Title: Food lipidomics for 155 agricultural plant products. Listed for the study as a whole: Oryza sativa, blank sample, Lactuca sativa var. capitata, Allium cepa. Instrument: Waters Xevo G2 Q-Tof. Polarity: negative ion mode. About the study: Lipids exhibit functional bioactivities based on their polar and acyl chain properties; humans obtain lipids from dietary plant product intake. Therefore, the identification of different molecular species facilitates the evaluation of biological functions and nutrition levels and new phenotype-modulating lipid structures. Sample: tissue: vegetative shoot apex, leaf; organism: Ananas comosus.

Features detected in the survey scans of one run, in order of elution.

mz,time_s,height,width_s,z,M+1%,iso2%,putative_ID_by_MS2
493.366,168,1.3e3,5,1,22,-,
503.397,169,6.9e3,5,1,34,-,
195.814,171,9.4e2,4,-,-,-,
1033.676,172,1.4e3,2,-,-,-,
176.843,173,1.5e3,33,-,-,-,
255.232,173,3.9e3,3,-,-,-,
219.847,174,8.9e2,2,-,-,-,
605.409,174,2.5e3,2,-,-,-,
197.808,174,1.2e3,2,-,-,-,
100.933,175,2.1e3,14,-,-,-,
800.482,175,1.9e3,3,-,-,-,
180.840,175,1.0e3,7,-,-,-,
783.487,176,7.2e3,4,1,46,-,
737.483,176,2.7e3,3,1,47,-,
773.464,176,1.6e3,4,-,-,-,
775.464,176,1.1e3,4,1,33,-,
774.481,177,1.7e3,4,-,-,-,
605.404,177,2.1e3,5,-,-,-,
801.483,177,9.9e2,4,-,-,-,
836.514,178,2.4e3,3,-,-,-,
158.975,178,2.0e3,7,-,-,-,
835.518,178,3.0e3,3,1,52,-,
851.511,178,1.1e3,3,-,-,-,
825.493,178,1.6e3,3,-,-,-,
787.497,179,1.4e3,3,-,-,-,
281.246,179,5.1e3,3,1,26,-,
852.507,179,1.3e3,5,-,-,-,
281.249,179,5.0e3,4,1,26,-,
191.019,179,9.6e2,3,-,-,-,
133.014,181,1.7e3,26,-,-,-,
197.807,183,1.2e3,14,-,-,-,
180.839,184,1.4e3,3,-,-,-,
109.041,184,1.1e3,3,-,-,-,
195.812,185,8.9e2,5,-,-,-,
499.402,185,1.3e3,2,-,-,-,
176.845,187,1.3e3,5,-,-,-,
191.017,189,9.8e2,2,-,-,-,
854.528,189,1.0e3,3,-,-,-,
853.520,190,1.0e3,4,-,-,-,
609.395,190,1.0e3,4,-,-,-,
837.536,190,1.9e3,3,1,57,-,
619.421,190,6.7e3,4,1,46,-,
531.427,191,1.1e4,6,1,29,8,
383.353,191,6.2e3,3,-,-,-,
521.399,191,1.8e3,4,-,-,-,
327.291,192,6.5e3,4,1,24,-,
607.420,196,2.7e4,5,1,36,12,
531.369,196,1.8e3,4,-,-,-,
597.391,196,5.9e3,4,1,37,47,
633.437,197,1.1e4,7,1,38,7,
696.434,197,9.0e2,5,-,-,-,
619.419,198,2.4e3,4,1,35,-,
197.807,200,9.7e2,3,-,-,-,
283.263,201,5.0e3,2,1,24,-,
133.014,201,1.3e3,5,-,-,-,
109.041,201,9.6e2,3,-,-,-,
158.976,201,1.8e3,6,-,-,-,
609.438,202,4.1e3,5,1,37,-,
609.432,203,3.5e3,6,1,43,-,
839.496,203,3.0e3,4,1,46,24,
621.436,203,6.7e4,5,1,45,9,
611.408,203,1.1e4,5,1,41,41,
638.423,203,1.6e3,6,-,-,-,
855.505,204,1.7e3,4,-,-,-,
635.449,204,1.6e3,6,-,-,-,
647.455,207,2.3e3,6,1,47,-,
527.433,207,1.0e3,4,-,-,-,
738.508,209,1.1e4,4,1,58,-,C41H74NO8P [M-H]-
815.500,210,1.2e4,5,1,51,-,
624.455,210,4.0e3,5,-,-,-,
981.582,211,4.9e4,5,1,61,20,
399.348,211,5.1e3,8,-,-,-,
971.551,211,3.8e3,5,-,-,-,
837.521,211,2.1e3,6,1,68,-,
1096.564,211,1.9e3,4,-,-,-,
1033.544,211,1.4e3,5,-,-,-,
831.505,213,1.4e4,6,1,43,15,PI 34:3; C43H77O13P [M-H]-
559.456,213,7.2e3,7,1,40,-,
1034.527,213,1.0e3,7,-,-,-,
841.519,214,7.6e3,6,-,-,-,
559.402,214,6.5e3,5,-,-,-,
857.519,214,6.3e3,4,1,41,-,PI 36:4; C45H79O13P [M-H]-
843.521,214,1.5e3,8,-,-,-,
412.388,214,1.4e3,7,-,-,-,
724.465,214,1.3e3,6,-,-,-,
661.468,217,2.1e4,6,1,49,11,C39H65O8-
109.042,217,1.2e3,9,-,-,-,
697.445,217,9.3e2,6,-,-,-,
791.495,217,3.7e3,3,1,45,-,
631.457,217,2.1e3,6,1,65,-,
734.476,217,1.8e3,3,-,-,-,
355.327,217,1.0e3,9,-,-,-,
744.490,218,2.6e3,9,-,-,-,
740.525,220,9.6e3,4,1,40,-,C41H76NO8P [M-H]-
779.499,220,5.8e3,4,1,50,-,
769.505,220,1.1e3,4,-,-,-,
817.516,221,2.9e4,5,1,54,20,
707.467,221,1.1e3,9,-,-,-,
833.521,222,7.2e4,5,1,49,14,PI 34:2; C43H79O13P [M-H]-
983.596,222,4.3e4,5,1,55,20,
413.362,222,3.4e3,8,1,20,-,
1001.586,222,1.2e3,5,-,-,-,
743.486,223,5.7e3,5,-,-,-,
937.591,223,3.4e3,5,1,64,-,
805.516,223,2.1e3,6,1,68,-,
931.490,223,1.2e3,8,-,-,-,
843.534,224,9.5e3,5,1,51,-,
973.575,224,1.7e3,8,-,-,-,
675.486,224,1.5e3,7,1,31,-,
836.518,226,9.5e3,6,1,35,23,
859.535,226,4.9e3,5,1,52,-,
858.546,226,2.1e3,5,-,-,-,
819.528,227,1.8e5,7,1,56,18,
793.514,229,6.0e4,7,1,48,19,SQDG 32:0; C41H78O12S [M-H]-
736.496,229,9.2e3,5,-,-,-,PE 36:5; C41H72NO8P [M-H]-
824.549,229,4.8e3,16,1,47,-,
758.507,229,1.1e3,7,-,-,-,
959.596,231,5.1e4,4,1,60,20,
976.582,231,3.3e3,10,1,51,-,
767.528,231,2.2e3,8,-,-,-,
950.566,231,1.1e3,9,-,-,-,
689.503,232,8.0e3,8,1,39,-,
709.480,232,4.6e3,7,-,-,-,
914.593,232,3.7e3,7,-,-,-,
847.535,232,1.7e3,9,1,61,-,
985.612,234,3.1e4,10,1,55,-,
939.605,234,3.4e3,5,-,-,-,
427.383,234,2.6e3,10,-,-,-,
999.625,234,1.2e3,8,-,-,-,
745.505,236,2.9e4,7,1,46,-,PG 34:2; C40H75O10P [M-H]-
835.540,236,1.6e4,8,-,-,-,PI 34:1; C43H81O13P [M-H]-
587.434,236,5.5e3,8,-,-,-,
1493.019,236,1.8e3,3,1,55,-,
721.506,237,1.2e4,7,-,-,-,PG 32:0; C38H75O10P [M-H]-
746.506,237,8.4e3,17,-,-,-,
813.524,237,1.9e3,9,-,-,-,
1498.053,237,1.4e3,7,-,-,-,
846.551,237,1.1e3,10,-,-,-,
659.486,237,9.0e2,9,-,-,-,
821.545,239,9.9e4,7,-,-,-,
383.354,239,1.8e4,7,1,27,-,C24H47O3-
823.549,239,1.7e4,11,-,-,-,
712.496,239,7.3e3,7,-,-,-,C39H72NO8P [M-H]-
800.544,239,5.1e3,7,-,-,-,
838.538,239,4.5e3,9,-,-,-,
811.513,239,3.8e3,7,-,-,-,
807.524,239,8.8e2,10,-,-,-,
747.522,241,4.3e4,8,1,48,10,PG 34:1; C40H77O10P [M-H]-
738.510,241,4.3e4,8,1,44,-,PE 36:4; C41H74NO8P [M-H]-
827.567,241,1.1e4,10,-,-,-,
685.485,241,7.3e3,8,1,41,-,C38H70O8P-
861.554,241,5.9e3,10,-,-,-,
700.499,241,3.0e3,9,-,-,-,
847.443,241,9.6e2,9,-,-,-,
961.614,243,8.1e4,6,1,53,21,
974.617,243,1.1e3,10,-,-,-,
978.604,245,6.4e3,8,-,-,-,
916.611,245,5.3e3,8,-,-,-,
711.501,245,2.9e3,6,-,-,-,
1000.633,245,1.5e3,10,1,43,-,
987.626,247,2.1e4,13,1,60,-,
1004.617,247,2.0e3,11,-,-,-,
797.545,249,2.5e4,6,-,-,-,
776.540,249,4.9e3,11,-,-,-,
942.629,249,1.3e3,12,-,-,-,
805.571,249,1.0e3,12,-,-,-,
815.539,251,2.0e3,7,-,-,-,
714.510,253,4.6e4,7,1,47,-,PE 34:2; C39H74NO8P [M-H]-
823.560,253,4.1e4,7,1,51,18,
802.562,253,2.5e4,10,1,52,-,
397.369,253,6.3e3,12,1,33,-,C25H49O3-
1493.067,253,5.2e3,7,-,-,-,
840.549,253,4.4e3,11,1,60,-,
1495.074,253,1.9e3,7,-,-,-,
1472.081,253,1.1e3,7,-,-,-,
937.612,255,1.3e4,8,1,53,-,
975.636,255,3.0e3,6,1,71,-,
687.497,255,2.3e3,10,1,58,-,
740.526,257,2.0e4,5,1,42,13,PE 36:3; C41H76NO8P [M-H]-
828.578,257,1.8e4,10,1,61,17,
863.572,257,1.6e3,8,-,-,-,
769.553,257,1.1e3,11,-,-,-,
768.553,257,9.8e2,9,-,-,-,
963.628,258,5.1e4,7,1,57,18,
980.620,258,6.7e3,10,-,-,-,
917.623,258,6.3e3,7,-,-,-,
749.532,258,4.4e3,9,-,-,-,
953.600,260,6.2e3,6,1,61,50,
178.842,260,2.9e3,21,-,-,-,
176.844,260,2.3e3,10,-,-,-,
790.566,260,1.7e3,11,-,-,-,
982.624,260,1.7e3,5,-,-,-,
1078.610,260,1.3e3,6,-,-,-,
818.554,262,1.8e3,13,-,-,-,
811.560,262,1.4e3,8,1,38,-,
180.842,262,1.4e3,14,-,-,-,
713.514,262,9.7e2,10,-,-,-,
799.558,263,4.2e4,8,1,55,14,
816.555,263,7.4e3,8,-,-,-,
789.535,263,6.3e3,4,-,-,-,
